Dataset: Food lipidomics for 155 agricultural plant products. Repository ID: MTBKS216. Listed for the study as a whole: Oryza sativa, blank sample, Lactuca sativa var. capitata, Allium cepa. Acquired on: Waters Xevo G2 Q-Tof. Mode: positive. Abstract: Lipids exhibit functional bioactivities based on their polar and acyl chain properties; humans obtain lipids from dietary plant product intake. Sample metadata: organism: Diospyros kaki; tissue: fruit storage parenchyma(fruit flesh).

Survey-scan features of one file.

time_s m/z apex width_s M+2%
4 217.102 3.0e2 1 -
4 149.020 3.9e2 2 -
4 155.973 2.3e2 2 -
5 199.173 2.9e2 6 -
5 149.930 6.9e2 5 -
6 147.931 7.0e2 22 -
6 170.126 5.8e2 2 -
6 144.978 4.4e2 3 -
7 190.959 6.0e2 7 -
7 129.101 3.8e2 2 -
8 155.976 2.8e2 6 -
8 128.108 2.4e2 2 -
9 197.000 5.3e2 3 -
9 103.956 3.5e2 1 -
10 190.954 6.5e2 2 -
11 190.962 6.5e2 2 -
11 182.983 2.5e2 3 -
11 391.286 3.1e2 2 -
12 170.136 3.0e2 2 -
12 182.988 2.8e2 5 -
12 190.949 5.5e2 3 -
13 144.980 5.9e2 4 -
13 188.957 6.0e2 6 -
14 343.124 6.3e2 8 -
14 527.159 8.1e2 8 -
14 223.119 7.8e2 6 -
14 129.058 4.2e2 8 -
14 373.143 3.3e2 7 -
17 372.149 8.1e2 8 -
17 372.137 7.0e2 8 -
17 118.087 6.8e2 7 -
17 157.014 6.6e2 7 -
17 221.065 4.6e2 7 -
17 151.096 3.1e2 7 -
17 195.123 3.0e2 8 -
19 231.085 6.7e2 6 -
19 170.081 6.2e2 6 -
19 130.050 3.2e2 7 -
19 232.115 2.5e2 6 -
19 133.048 2.4e2 7 -
